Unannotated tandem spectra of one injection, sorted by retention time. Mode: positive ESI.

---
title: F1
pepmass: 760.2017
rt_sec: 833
mz_array: [184.074,299.062,371.101,223.065,355.071,225.043,281.052,760.203,285.010,356.072,372.104,429.091,207.033,300.063,359.028,267.000,357.067,297.084,301.056,268.991,226.043,445.124,227.027,373.092,265.023,283.037,149.048,286.007]
intensity_array: [100.00,73.10,64.99,52.49,50.59,44.73,42.55,39.23,25.39,24.98,23.67,21.36,20.35,17.87,17.22,17.10,16.69,16.21,16.04,15.86,14.44,13.67,10.83,9.17,8.34,8.28,8.23,8.11]

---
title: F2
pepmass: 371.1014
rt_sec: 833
mz_array: [355.069,285.011,369.260,356.063,268.979,287.017,357.072,369.302,369.155,369.192,225.042,91.061,244.076,237.104,371.103,181.084,299.064,207.132,257.923,260.061,369.439,283.103,303.023,235.126,121.061,123.040,177.096,267.992]
intensity_array: [100.00,39.99,22.68,19.06,18.74,18.42,14.65,13.07,12.29,10.08,9.29,8.82,8.66,8.34,7.87,6.62,6.62,6.46,6.30,6.30,6.30,6.14,6.14,5.98,5.67,5.67,5.67,5.67]

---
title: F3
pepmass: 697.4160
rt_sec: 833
mz_array: [697.413,155.070,299.059,281.051,225.044,325.167,159.084,229.103,208.916,223.064,200.121,186.124,503.111,276.715,210.090,651.408,171.118,255.125,99.084,123.046,193.987,181.089,275.167,121.001,190.903,223.091,240.104,281.097]
intensity_array: [100.00,5.72,4.56,4.26,4.07,4.07,3.89,3.34,3.28,3.10,3.04,2.98,2.98,2.80,2.62,2.62,2.49,2.49,2.37,2.37,2.37,2.31,2.31,2.25,2.25,2.19,2.19,2.19]

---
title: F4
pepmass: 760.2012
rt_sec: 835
mz_array: [371.101,299.062,760.203,355.071,223.064,225.043,372.102,184.073,281.053,285.010,207.033,373.097,267.000,297.084,300.062,429.089,359.032,445.122,356.068,357.073,226.045,301.059,286.010,283.033,149.044,341.019,430.088,446.119]
intensity_array: [100.00,88.57,73.44,58.64,57.32,54.00,39.09,38.79,32.37,32.01,31.23,26.44,26.37,24.58,22.84,21.90,20.29,20.18,18.04,16.22,14.44,12.02,11.90,9.85,9.50,9.30,9.30,9.06]

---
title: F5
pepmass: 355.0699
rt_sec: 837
mz_array: [355.070,285.009,266.995,338.355,353.186,268.977,286.014,137.061,199.181,195.098,353.273,91.062,201.076,229.180,169.924,223.205,171.115,276.132,337.316,218.193,183.914,245.233,257.100,125.097,193.155,97.054,223.095,135.114]
intensity_array: [100.00,58.11,28.54,27.00,24.94,18.51,18.51,16.97,16.20,14.90,14.14,13.37,13.37,11.82,10.80,10.80,10.54,10.54,10.28,10.03,9.77,9.77,9.77,9.51,9.51,9.25,9.25,9.00]

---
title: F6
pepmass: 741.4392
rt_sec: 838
mz_array: [355.071,371.101,741.435,299.063,285.011,372.102,267.000,223.063,225.042,286.009,356.078,281.054,300.062,357.067,359.028,373.092,287.007,226.048,149.044,429.086,283.027,184.074,430.102,297.081,374.114,207.030,420.178,227.031]
intensity_array: [100.00,88.87,67.87,40.09,38.67,34.01,32.23,24.12,22.57,19.76,18.60,17.82,16.88,15.95,14.87,11.29,10.58,9.96,9.34,7.94,7.78,6.62,6.30,6.07,5.99,5.91,5.68,5.60]

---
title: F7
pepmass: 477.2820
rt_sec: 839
mz_array: [477.285,80.947,475.198,285.128,89.059,475.373,419.238,87.977,447.237,461.298,474.349,363.271,185.154,271.118,321.161,343.138,387.209,443.061,234.095,95.084,221.115,249.075,265.090,308.149,475.334,172.028,198.149,248.943]
intensity_array: [100.00,6.52,5.56,5.13,4.81,4.81,4.60,4.39,4.39,4.39,4.28,4.17,4.06,4.06,4.06,4.06,3.96,3.85,3.64,3.53,3.53,3.53,3.53,3.53,3.53,3.42,3.42,3.21]

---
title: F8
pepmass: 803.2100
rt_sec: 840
mz_array: [371.102,355.069,184.073,299.063,356.073,285.011,373.101,372.103,225.041,357.067,429.090,359.031,281.053,250.967,207.030,286.010,268.975,223.064,445.129,266.999,267.999,248.987,301.059,149.047,208.036,282.049,287.009,800.668]
intensity_array: [100.00,68.85,53.76,40.06,30.74,28.91,23.74,22.02,19.58,17.21,16.32,12.94,12.29,10.62,9.26,8.91,8.54,7.48,7.48,6.95,6.95,6.47,6.41,5.99,5.99,5.94,5.94,5.22]

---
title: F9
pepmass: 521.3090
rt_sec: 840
mz_array: [521.310,299.062,223.066,225.044,300.067,226.044,227.023,149.044,281.052,518.382,519.570,270.314,139.071,377.080,207.031,330.853,476.788,518.445,519.235,111.118,137.062,341.014,363.990,382.190,214.254,504.113,190.907,347.066]
intensity_array: [100.00,16.60,11.76,10.80,9.84,7.45,7.08,5.00,4.58,3.94,3.46,3.41,3.25,3.19,2.87,2.77,2.77,2.61,2.55,2.50,2.45,2.45,2.45,2.45,2.40,2.40,2.34,2.34]

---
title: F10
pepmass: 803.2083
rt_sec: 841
mz_array: [184.074,371.103,355.071,372.104,285.010,299.061,357.069,373.097,445.124,356.074,359.025,267.001,429.087,223.065,225.047,300.065,281.054,149.048,287.005,374.098,185.076,226.042,447.116,286.015,343.000,785.207,801.674,283.062]
intensity_array: [100.00,95.80,82.42,43.21,35.62,23.23,22.80,22.52,22.24,20.61,20.47,18.98,18.98,16.78,15.58,12.54,10.98,10.83,10.48,10.34,9.84,8.57,7.15,6.94,6.59,6.37,6.30,5.88]

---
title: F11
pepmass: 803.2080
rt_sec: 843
mz_array: [184.074,371.101,355.071,372.105,299.063,285.007,356.076,223.064,281.051,445.117,267.000,357.076,489.051,429.088,225.045,373.097,268.978,801.694,286.009,265.021,787.194,300.063,359.028,800.669,185.079,799.665,430.095,197.082]
intensity_array: [100.00,96.48,66.94,38.62,30.44,25.56,21.56,20.29,20.29,18.35,16.30,16.10,15.42,15.22,15.12,14.64,13.46,12.88,12.19,11.32,10.14,9.75,9.75,9.75,9.56,9.37,9.27,7.81]

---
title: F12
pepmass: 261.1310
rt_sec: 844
mz_array: [261.130,238.882,257.900,115.963,192.875,98.964,218.864,220.998,116.972,149.095,251.911,205.048,118.966,218.048,243.067,224.057,215.117,104.068,159.075,165.087,192.857,215.885,174.862]
intensity_array: [100.00,7.77,7.28,6.79,5.66,5.34,5.34,5.34,5.18,5.18,5.18,4.86,4.53,4.53,4.53,3.88,3.56,3.23,3.07,3.07,2.91,2.75,2.59]

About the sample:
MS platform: maXis 4G
Run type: blank
Study: Nobel twin study blood plasma
Keywords: blood, serum, twins, NAFLD, Cirrhosis
